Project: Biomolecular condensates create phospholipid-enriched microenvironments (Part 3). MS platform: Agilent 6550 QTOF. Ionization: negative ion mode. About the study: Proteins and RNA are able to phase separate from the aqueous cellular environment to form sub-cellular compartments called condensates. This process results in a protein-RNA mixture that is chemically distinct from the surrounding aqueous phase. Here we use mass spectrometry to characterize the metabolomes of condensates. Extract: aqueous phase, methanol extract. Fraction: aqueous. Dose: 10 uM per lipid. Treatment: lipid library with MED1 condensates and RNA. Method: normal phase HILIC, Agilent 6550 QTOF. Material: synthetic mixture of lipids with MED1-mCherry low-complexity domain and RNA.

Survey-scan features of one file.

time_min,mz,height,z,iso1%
3.44,68.995,7.8e4,-,-
3.44,389.014,7.5e4,-,-
3.44,165.019,4.0e4,-,-
3.47,144.995,7.2e4,-,-
3.49,162.983,4.9e4,-,-
3.70,94.991,3.2e5,-,-
3.89,125.001,1.3e6,1,2
3.89,224.926,5.5e4,-,-
4.15,167.002,4.5e4,-,-
4.22,405.026,4.1e4,-,-
4.25,112.937,2.1e5,-,-
4.51,182.997,5.6e4,-,-
4.55,117.929,4.6e4,-,-
4.58,116.929,3.6e5,-,-
4.58,61.988,4.4e4,-,-
4.60,152.987,1.2e6,1,4
4.60,445.075,8.3e4,-,-
4.76,232.925,1.2e5,-,-
4.76,158.939,6.7e4,-,-
4.81,289.276,5.0e4,-,-
4.91,145.039,8.6e5,-,-
4.91,123.044,1.4e5,-,-
4.93,145.540,9.8e4,-,-
4.99,379.252,3.9e4,-,-
5.38,289.272,4.5e4,-,-
5.59,445.076,1.1e5,-,-
5.59,182.997,6.2e4,-,-
5.62,152.987,1.2e6,1,4
5.80,289.276,4.5e4,-,-
5.85,405.026,4.6e4,-,-
5.94,112.937,1.4e5,-,-
6.04,289.274,4.8e4,-,-
6.12,138.985,5.2e4,-,-
6.15,138.971,4.2e4,-,-
6.27,241.108,5.5e4,-,-
6.55,144.998,4.8e4,-,-
6.91,273.072,7.0e4,-,-
7.01,291.086,2.2e7,1,16
7.01,247.093,1.0e5,-,-
7.21,335.048,5.0e5,1,13
7.23,161.021,2.4e5,-,-
7.43,289.273,4.6e4,-,-
7.53,171.067,2.6e5,1,10
7.54,127.077,3.9e4,-,-
7.64,144.998,4.7e4,-,-
7.72,289.272,4.2e4,-,-
7.84,369.060,1.6e5,-,-
7.84,333.051,1.0e5,-,-
7.91,187.097,1.1e5,-,-
7.92,351.050,2.1e5,-,-
7.92,248.082,4.1e4,-,-
7.99,100.934,6.8e4,-,-
8.02,117.020,5.7e4,-,-
8.10,130.945,1.1e5,-,-
8.14,174.041,5.3e5,1,7
8.14,171.067,5.0e5,1,11
8.14,127.077,6.8e4,-,-
8.15,160.026,3.8e5,-,-
8.22,605.155,5.5e4,1,25
8.25,1033.988,5.8e5,1,22
8.29,133.015,6.1e6,1,4
8.29,255.233,2.8e5,1,20
8.30,115.004,2.1e5,-,-
8.30,308.995,4.5e4,-,-
8.30,314.968,4.2e4,-,-
8.34,236.988,1.5e5,1,13
8.34,235.993,4.3e4,-,-
8.35,283.264,3.3e5,-,-
8.35,264.967,4.9e4,-,-
8.35,144.994,4.6e4,-,-
8.38,269.248,5.2e4,-,-
8.38,188.982,4.4e4,-,-
8.40,351.220,5.2e4,-,-
8.44,379.252,6.4e4,1,26
8.45,88.988,2.9e5,-,-
8.45,288.950,8.0e4,-,-
8.45,132.924,6.0e4,-,-
8.45,44.997,5.5e4,-,-
8.47,115.921,1.7e5,-,-
8.47,117.020,4.3e4,-,-
8.50,272.089,3.2e5,-,-
8.50,116.928,1.4e5,-,-
8.50,170.082,5.5e4,-,-
8.50,370.869,5.0e4,-,-
8.50,511.819,4.1e4,2,59
8.52,176.057,9.8e4,-,-
8.52,352.215,4.7e4,-,-
8.53,190.036,1.1e6,1,7
8.53,172.025,4.5e4,-,-
8.53,204.052,4.3e4,-,-
8.53,289.960,4.1e4,-,-
8.55,173.082,5.1e4,-,-
8.62,196.977,4.3e4,-,-
8.65,389.051,3.3e6,1,11
8.67,467.027,8.0e4,1,26
8.67,449.017,5.3e4,1,26
8.68,233.925,1.1e5,-,-
8.72,194.926,2.2e5,-,-
8.73,96.961,3.4e6,-,-
8.73,98.957,1.5e5,-,-
8.73,227.202,9.1e4,1,16
8.75,232.925,7.3e5,-,-
8.75,292.946,1.5e5,-,-
8.75,284.268,6.7e4,-,-
8.81,680.450,1.1e5,1,39
8.81,718.396,7.1e4,1,38
8.83,60.017,4.2e4,-,-
8.85,360.036,4.1e6,1,10
8.85,249.025,3.9e5,1,10
8.85,361.994,2.8e5,1,21
8.85,438.012,1.2e5,1,21
8.85,420.003,1.0e5,1,20
8.87,262.069,4.5e6,1,9
8.87,218.078,1.8e5,1,11
8.87,187.073,4.2e4,-,-
8.88,322.034,5.6e4,-,-
8.90,340.044,6.1e4,1,22
8.95,132.031,4.2e5,-,-
8.96,155.002,2.7e5,-,-
8.96,203.067,6.4e4,1,13
8.98,253.000,3.9e4,-,-
9.06,59.014,1.7e6,-,-
9.06,175.995,4.4e4,-,-
9.06,707.001,4.3e4,1,33
9.06,710.997,4.2e4,1,38
9.08,352.997,6.5e5,1,13
9.08,356.993,2.6e5,1,13
9.08,270.925,9.4e4,1,13
9.11,145.045,6.2e4,-,-
9.15,701.007,4.6e4,1,58
9.15,253.914,4.4e4,-,-
9.16,176.935,2.2e5,1,4
9.16,254.912,5.5e4,-,-
9.18,174.938,2.9e6,-,-
9.18,252.915,3.9e5,-,-
9.18,175.938,1.6e5,-,-
9.20,348.005,3.2e5,-,-
9.20,194.907,2.7e5,-,-
9.23,172.999,3.0e5,2,15
9.23,695.013,1.7e5,1,33
9.23,173.997,1.3e5,2,17
9.23,639.092,7.7e4,1,30
9.24,349.000,8.0e5,1,16
9.24,699.007,5.4e4,1,38
9.26,347.004,2.2e6,-,-
9.28,172.958,2.1e5,-,-
9.29,243.088,8.6e4,1,16
9.29,186.975,3.9e4,-,-
9.31,351.049,4.4e4,-,-
9.35,315.042,3.0e5,1,14
9.35,335.048,2.6e5,1,14
9.35,340.001,2.3e5,1,28
9.35,246.941,1.4e5,-,-
9.35,195.906,4.7e4,-,-
9.35,311.901,3.9e4,-,-
9.36,343.995,5.0e5,1,17
9.36,453.998,2.3e5,1,21
9.36,310.902,2.0e5,-,-
9.36,234.923,1.1e5,-,-
9.36,370.869,4.8e4,1,29
9.36,319.114,4.4e4,-,-
9.36,336.899,4.3e4,1,27
9.38,292.892,2.6e5,-,-
9.38,157.062,1.0e5,1,9
9.38,856.313,6.7e4,1,43
9.38,293.891,5.4e4,-,-
9.38,294.890,4.4e4,-,-
9.39,427.654,8.9e4,2,45
9.39,428.653,4.5e4,2,40
9.39,654.086,3.9e4,1,32
9.41,330.094,2.3e5,1,17
9.41,351.998,1.7e5,-,-
9.41,289.115,1.7e5,1,12
9.41,353.997,8.3e4,-,-
9.41,215.013,6.8e4,3,38
9.41,399.694,4.0e4,2,41
9.41,606.271,4.0e4,1,28
9.43,568.325,3.8e5,1,28
9.48,403.067,9.9e5,1,13
9.49,305.101,1.8e7,1,13
9.49,191.020,2.5e5,1,8
9.49,273.073,1.6e5,1,13
9.49,383.076,1.4e5,1,19
9.49,814.410,4.8e4,-,-
9.51,405.025,4.5e5,1,25
9.51,611.204,1.2e5,1,27
9.51,653.107,4.8e4,-,-
9.58,609.081,5.4e4,-,-
9.63,261.074,1.3e7,1,11
9.64,359.041,8.2e5,-,-
9.64,339.050,1.4e5,-,-
9.64,321.039,1.2e5,-,-
9.64,523.152,7.7e4,-,-
9.64,361.035,7.2e4,-,-
9.64,217.083,4.7e4,-,-
9.64,620.089,4.0e4,1,37
9.66,360.999,2.2e5,1,24
9.72,639.093,4.5e4,-,-
9.74,389.051,4.0e5,1,14
9.74,145.039,1.9e5,-,-
9.76,391.010,1.6e5,1,25
9.76,351.050,1.1e5,1,21
9.76,323.022,1.1e5,2,36
9.76,369.060,8.7e4,-,-
9.78,292.088,1.3e6,-,-
9.79,453.999,7.0e4,-,-
9.79,203.067,4.0e4,-,-
9.86,638.109,4.7e4,-,-
9.87,388.067,3.5e5,-,-
9.89,390.026,2.2e5,-,-
9.91,290.101,1.8e7,-,-
9.91,581.206,2.8e5,1,26
9.91,368.076,1.1e5,-,-
9.91,246.110,7.8e4,-,-
9.92,350.065,5.1e4,-,-
9.94,215.068,2.1e6,1,9
9.94,314.994,1.2e5,1,23
9.97,634.126,8.3e4,-,-
10.01,343.021,1.6e5,-,-
10.01,635.114,5.7e4,-,-
10.04,390.067,5.2e4,-,-
10.07,307.079,3.5e6,1,11
10.07,233.078,1.9e5,1,11
10.07,157.099,1.4e5,1,10
10.07,288.998,1.3e5,-,-
10.07,385.055,1.0e5,-,-
10.07,201.088,9.1e4,-,-
10.11,176.942,1.5e5,-,-
10.11,405.069,7.7e4,1,14
10.12,98.964,5.6e4,-,-
10.14,403.064,1.0e5,1,17
10.14,292.946,8.9e4,-,-
10.15,292.892,1.6e5,-,-
10.15,310.902,1.0e5,-,-
10.15,233.925,8.4e4,-,-
10.15,234.923,8.1e4,-,-
10.17,453.999,9.1e4,1,28
10.19,554.346,5.9e4,-,-
10.21,252.915,4.0e4,-,-
10.22,392.705,5.5e4,2,42
10.25,390.049,4.9e4,-,-
10.27,389.051,3.7e5,-,-
10.27,351.050,2.0e5,1,16
10.27,369.060,1.5e5,-,-
10.29,391.009,3.1e5,1,24
10.29,333.039,5.5e4,-,-
10.29,145.540,4.6e4,-,-
10.29,171.076,4.6e4,-,-
10.34,238.892,1.4e5,-,-
10.40,418.963,7.9e4,-,-
10.40,415.964,5.5e4,-,-
10.42,605.144,5.3e5,1,36
10.42,313.053,3.3e5,1,24
10.42,919.203,5.1e4,-,-
10.42,412.965,4.5e4,-,-
10.42,156.023,4.1e4,-,-
10.47,416.964,5.7e4,-,-
10.55,115.921,4.4e4,-,-
10.60,217.003,5.8e4,-,-
10.63,329.031,1.6e6,1,11
10.63,164.013,4.8e5,2,13
10.63,659.067,1.6e5,1,24
10.63,329.532,5.0e4,-,-
10.63,494.049,4.6e4,-,-
10.65,621.122,8.7e5,1,23
10.65,951.159,3.5e5,1,34
10.65,1281.195,8.2e4,1,48
10.72,913.213,5.9e5,1,35
10.83,291.087,2.5e7,-,-
10.90,123.044,8.3e4,-,-
10.92,292.088,7.0e6,1,18
10.92,145.039,3.9e5,-,-
10.92,247.094,2.1e5,-,-
10.92,145.540,5.5e4,-,-
11.03,215.068,1.7e5,-,-
11.05,233.078,1.8e5,-,-
11.08,123.969,7.6e4,-,-
11.10,122.970,1.6e6,-,-
11.10,124.967,5.5e4,-,-
11.13,240.908,5.1e4,-,-
11.16,180.941,9.9e4,-,-
11.18,286.911,6.5e4,-,-
11.20,284.915,1.4e5,-,-
11.20,238.912,4.1e4,-,-
11.21,282.919,4.3e4,-,-
11.23,176.950,4.6e4,-,-
11.23,342.886,4.4e4,-,-
11.26,98.972,8.1e4,-,-
11.28,178.946,4.9e4,-,-
11.28,100.968,4.2e4,-,-
11.35,144.977,6.0e4,-,-
11.38,415.063,6.4e4,-,-
11.43,255.233,6.5e4,-,-
11.45,204.942,6.7e4,-,-
11.48,417.067,3.9e4,-,-
11.58,142.980,5.0e4,-,-
11.68,216.962,5.0e4,-,-
11.69,202.946,2.3e5,-,-
11.73,952.329,1.0e5,1,40
11.74,428.169,3.4e5,1,18
11.74,329.616,6.0e4,-,-
11.74,660.238,3.9e4,-,-
11.78,115.921,4.8e4,-,-
11.81,201.950,5.2e4,-,-
11.84,391.009,1.3e5,1,27
11.84,283.264,7.4e4,-,-
11.89,248.973,1.6e5,-,-
12.07,157.062,4.5e4,-,-
12.09,175.073,1.3e5,-,-
12.22,289.278,5.1e4,-,-
12.24,605.155,5.9e4,-,-
12.24,289.272,5.0e4,-,-
12.82,289.286,5.3e4,-,-
12.93,289.280,5.5e4,-,-
13.13,289.286,5.5e4,-,-
13.21,351.050,1.6e5,-,-
13.27,333.039,4.9e4,-,-
13.28,289.278,5.5e4,-,-
13.60,473.034,7.2e4,-,-
13.63,369.061,1.3e5,-,-
13.71,289.286,5.5e4,-,-
13.73,389.051,8.3e4,-,-
13.94,289.283,5.7e4,-,-
14.01,340.001,5.1e4,-,-
14.18,289.271,5.8e4,-,-
14.36,289.279,5.9e4,-,-
14.75,316.117,5.4e4,-,-
14.82,289.273,6.1e4,-,-
15.09,289.280,6.0e4,-,-
15.15,491.044,4.8e4,-,-
15.38,605.155,7.0e4,-,-
15.42,289.282,5.7e4,-,-
15.50,380.906,5.4e4,-,-
15.55,650.101,1.0e5,-,-
15.88,288.950,5.1e4,-,-
16.18,350.914,5.6e4,-,-
16.34,336.899,6.3e4,-,-
16.34,262.069,5.5e4,-,-
16.38,258.921,4.9e4,-,-
16.56,306.103,2.6e5,-,-
16.59,123.044,3.9e4,-,-
16.62,307.102,5.2e4,-,-
16.64,305.100,2.3e6,-,-
16.66,290.100,2.5e5,-,-
16.66,261.073,4.5e4,-,-
16.77,315.042,2.0e5,-,-
16.82,453.998,2.0e5,1,21
16.82,468.014,7.6e4,-,-
16.89,208.935,6.9e4,-,-
16.97,292.892,4.0e4,-,-
17.02,61.988,5.6e4,-,-
17.30,345.000,4.6e4,1,21
17.37,343.995,3.0e5,-,-
17.47,461.964,4.0e4,-,-
17.62,390.036,1.2e5,1,19
17.66,357.029,1.0e5,1,15
17.75,387.026,1.7e5,1,14
17.78,141.018,5.6e6,-,-
17.78,223.020,4.5e5,1,8
17.80,439.032,5.6e4,-,-
17.81,305.023,3.9e5,-,-
17.83,469.029,5.7e4,-,-
17.88,142.021,2.3e5,-,-
17.88,335.047,1.8e5,-,-
17.88,143.021,4.9e4,-,-
17.93,306.026,3.9e4,-,-
17.96,127.002,8.1e4,-,-
17.96,254.961,4.4e4,-,-
18.06,44.997,5.2e4,-,-
18.51,169.018,8.1e4,-,-
18.57,61.988,5.6e4,-,-
18.67,154.949,1.0e5,-,-
18.67,208.935,7.8e4,-,-
18.67,232.979,4.8e4,-,-
18.69,172.958,5.3e5,-,-
18.69,186.974,4.0e5,-,-
18.69,200.989,8.3e4,1,14
18.69,174.956,6.0e4,-,-
18.69,188.973,4.8e4,-,-
18.71,173.958,5.4e4,-,-
18.71,168.964,3.9e4,-,-
18.72,123.012,5.0e4,-,-
18.72,187.974,4.8e4,-,-
18.74,1033.988,2.8e5,1,23
18.74,76.970,4.4e4,-,-
18.76,94.981,2.2e5,-,-
18.76,108.996,1.8e5,-,-
18.79,155.002,3.6e5,-,-
18.82,468.014,8.7e4,-,-
18.89,313.066,4.3e5,1,12
18.94,315.042,2.5e5,1,14
19.19,145.039,3.7e5,-,-
19.20,262.068,5.5e4,-,-
19.20,145.540,5.2e4,-,-
19.29,123.044,7.8e4,-,-
19.40,289.272,4.1e4,-,-
19.55,291.149,1.5e6,-,-
19.63,289.277,4.6e4,-,-
19.72,247.094,9.3e4,-,-
19.80,291.086,2.1e7,-,-
